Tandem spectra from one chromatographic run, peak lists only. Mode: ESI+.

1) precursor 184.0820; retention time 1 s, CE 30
52.0447 14
54.0527 16
119.0190 100
137.0297 44
142.0349 49

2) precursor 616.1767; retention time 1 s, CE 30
202.0081 32
253.3150 33
327.3056 29
415.9458 32
447.2694 46
557.1672 44
595.0628 33
616.1747 100

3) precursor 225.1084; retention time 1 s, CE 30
62.9345 4
71.0100 5
101.0091 24
119.0193 84
124.0243 6
137.0295 36
142.0349 100
151.1460 5
158.0956 5
160.0449 24
161.0661 23
179.0762 17

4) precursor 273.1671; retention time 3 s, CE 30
57.1374 9
91.5535 24
98.4946 11
256.0142 12
273.1662 100

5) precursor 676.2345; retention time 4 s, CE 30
50.9303 16
51.9188 19
244.9199 22
557.1595 35
616.1779 100

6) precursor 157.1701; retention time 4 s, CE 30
55.9328 7
56.0126 7
58.0326 9
135.9557 8
139.8173 9
154.8768 10
157.1700 100

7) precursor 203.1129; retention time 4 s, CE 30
64.7724 70
71.2467 59
76.3724 55
96.1915 65
119.0190 100

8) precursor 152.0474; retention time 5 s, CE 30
58.0660 13
59.0740 29
79.9270 3
85.9324 3
105.0123 3
152.0473 100

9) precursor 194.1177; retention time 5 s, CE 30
58.0660 8
101.9670 9
135.0439 31
194.1176 100

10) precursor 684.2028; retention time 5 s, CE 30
91.0576 88
142.0295 94
352.1400 100
402.9180 99
424.8556 98
498.1179 93

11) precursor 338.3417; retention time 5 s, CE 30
51.8480 63
53.4478 68
65.5343 73
68.3209 79
88.9299 84
91.5516 92
112.8133 87
119.3253 81
278.5842 100

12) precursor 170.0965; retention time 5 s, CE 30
86.0966 11
158.9849 10
170.0962 100

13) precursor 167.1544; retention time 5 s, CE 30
62.9462 10
74.1250 10
79.1491 10
107.0860 10
113.5688 14
164.5243 11
167.1543 100

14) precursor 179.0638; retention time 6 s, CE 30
52.1593 13
62.7951 13
70.1050 14
86.8200 15
87.3032 12
90.3177 12
91.5520 15
94.3629 13
179.0637 100

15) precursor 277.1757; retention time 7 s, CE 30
53.0447 26
62.0836 28
66.0877 33
130.0870 32
174.1129 51
219.2267 46
277.1753 100

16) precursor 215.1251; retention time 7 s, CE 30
80.8806 30
83.8911 34
91.0193 33
91.9213 29
215.1248 100

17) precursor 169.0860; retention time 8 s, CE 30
57.0709 32
79.9521 28
81.0706 50
84.0818 30
86.0971 85
109.0652 100
111.0444 54
123.0805 42

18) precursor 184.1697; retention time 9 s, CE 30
78.0226 17
101.0092 19
105.0486 19
119.0192 100
137.0291 56
142.0351 40
184.1696 78

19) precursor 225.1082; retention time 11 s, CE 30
101.0090 13
119.0193 67
124.0248 9
137.0295 34
142.0349 100
160.0453 46
161.0658 42
179.0763 31
184.0823 8

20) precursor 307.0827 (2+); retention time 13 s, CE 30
50.4125 9
51.6218 9
53.5773 10
55.1979 10
69.4702 11
73.7971 11
76.7551 11
86.9539 11
91.5553 24
112.8962 74
114.8935 80
116.8904 12
119.4502 13
130.0500 24
191.0401 100
193.6797 12
233.3217 12
279.0569 22
289.0045 21

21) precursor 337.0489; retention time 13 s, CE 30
223.0907 2
247.0535 5
251.0486 2
265.0645 34
277.0277 7
283.0748 7
291.0428 2
293.0585 4
309.0542 17
337.0490 100

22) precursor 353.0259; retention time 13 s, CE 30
94.9419 1
96.9581 5
165.9780 4
167.9938 2
183.9894 4
186.0047 3
194.9124 1
224.0152 1
239.0679 2
251.0306 1
263.0312 1
265.0479 8
267.0259 2
269.0404 1
281.0394 11
283.0574 1
291.0245 1
293.0050 2
299.0519 2
307.0198 1
309.0372 15
325.0283 5
327.0471 3
353.0251 100

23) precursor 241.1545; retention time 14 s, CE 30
84.0814 1
98.9196 1
120.9664 1
128.1071 1
196.0967 1
241.1543 100

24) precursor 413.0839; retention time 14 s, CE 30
96.9226 6
112.8961 6
114.8934 7
222.9873 5
265.0468 6
309.0370 10
353.0263 100
371.0360 7
375.0071 11

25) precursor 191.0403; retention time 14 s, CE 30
62.9825 2
74.0655 1
78.9244 1
78.9564 1
105.9147 1
114.8934 5
116.8915 1
120.0035 2
127.1105 1
149.0240 2
150.0139 2
173.0297 14
173.0713 1
174.0130 1
176.0821 1
191.0402 100

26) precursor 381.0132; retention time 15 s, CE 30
96.9221 19
98.9195 25
112.8961 60
114.8936 27
135.0029 53
140.0686 9
191.0406 12
207.0141 27
263.1364 8
278.2823 5
381.0136 100

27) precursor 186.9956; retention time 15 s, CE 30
104.9927 100

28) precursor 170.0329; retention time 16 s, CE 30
56.8950 9
75.9402 10
96.0689 17
124.0872 45
126.9777 10
128.9535 15
152.0222 100
170.0328 62

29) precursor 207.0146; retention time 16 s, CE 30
51.9055 3
53.9257 3
56.0564 3
84.9881 3
94.9303 7
114.8516 4
120.0811 35
150.9308 4
166.0853 10
207.0143 100

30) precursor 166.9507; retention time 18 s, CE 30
62.0629 17
121.0845 100
126.0222 50

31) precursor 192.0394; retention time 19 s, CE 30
144.1033 73
151.0478 82
192.0402 100

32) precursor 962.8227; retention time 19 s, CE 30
71.0549 14
112.8961 38
136.9401 40
138.9383 20
160.9014 100
176.8753 78
251.0293 18
295.1599 18
308.9316 20
324.9079 55
340.8792 18
661.7944 21

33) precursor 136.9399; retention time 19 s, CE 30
62.9559 73
99.0996 100
136.9409 98

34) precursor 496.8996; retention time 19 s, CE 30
136.9401 100
218.9431 16
234.9172 8

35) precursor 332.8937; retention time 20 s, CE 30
136.9401 100

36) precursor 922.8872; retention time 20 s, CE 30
120.9663 10
133.9809 5
136.9402 100
160.9009 7
202.9697 10
218.9430 48
234.9172 13
284.9723 11
300.8610 6
300.9459 36
316.9210 26
888.0452 6

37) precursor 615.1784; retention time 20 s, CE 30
112.8961 66
114.8937 55
129.9014 24
136.9400 100
138.9382 48
176.8755 29
180.1814 24
186.9956 25
198.8856 21
276.8195 23
442.6869 31
615.1752 76

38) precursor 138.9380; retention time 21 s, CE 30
66.9909 44
70.9741 42
94.9304 100
110.0838 61
138.9385 53

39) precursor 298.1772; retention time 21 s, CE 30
50.0377 61
69.9212 59
116.9807 66
201.2039 59
216.0147 100
219.8581 68

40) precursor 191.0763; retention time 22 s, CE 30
71.1025 8
88.0187 7
95.0301 9
149.0231 28
150.1449 8
191.0765 100

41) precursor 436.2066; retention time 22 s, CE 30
133.0429 64
151.9994 73
182.8949 81
186.1700 100
212.9440 70

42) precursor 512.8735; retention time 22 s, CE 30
136.9402 100
218.9437 12
234.9170 14

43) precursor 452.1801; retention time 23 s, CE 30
50.9981 61
98.0686 84
170.9385 72
201.9395 80
315.8175 76
396.0130 88
414.9370 100

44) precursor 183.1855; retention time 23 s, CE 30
71.0865 41
84.9120 62
137.8219 21
144.8235 20
183.1855 100

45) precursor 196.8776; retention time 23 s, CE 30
60.2419 3
80.7766 4
91.5561 12
94.6331 3
97.1577 3
113.4126 3
121.5100 3
136.9408 3
184.3968 3
196.8779 100

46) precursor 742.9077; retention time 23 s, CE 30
120.9671 6
136.9402 100
145.9487 5
160.9007 6
202.9691 9
218.9427 46
234.9174 16
284.9733 11
300.9472 28
316.9196 11
473.1161 5
699.5856 6

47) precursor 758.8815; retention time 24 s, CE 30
69.9552 9
136.9402 100
149.8611 8
209.9750 8
218.9438 39
234.9168 19
265.0910 7
300.9467 23
316.9200 17
681.6989 12

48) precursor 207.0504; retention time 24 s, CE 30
73.0656 19
120.0809 34
152.9366 19
181.0558 19
182.1561 20
207.0510 100

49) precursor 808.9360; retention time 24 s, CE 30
112.8966 21
136.9402 100
165.7923 18
202.9693 35
218.9434 36
261.8089 22
284.9716 27
300.9449 39

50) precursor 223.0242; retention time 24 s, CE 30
55.6987 12
72.2388 15
91.5548 100
120.1154 16
223.0248 26

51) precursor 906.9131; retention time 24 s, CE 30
89.8904 23
91.0911 23
136.9401 100
218.9432 46
300.9449 30
662.6270 35
706.4706 29
802.0899 29
819.7507 31

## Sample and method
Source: Homo sapiens
Acquired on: Thermo Q Exactive Orbitrap
Clinical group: healthy control
Method: reversed-phase C18, positive mode
Material: whole blood
Extract: methanol
Run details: sample source: Whole blood; disease state: Healthy control
Project: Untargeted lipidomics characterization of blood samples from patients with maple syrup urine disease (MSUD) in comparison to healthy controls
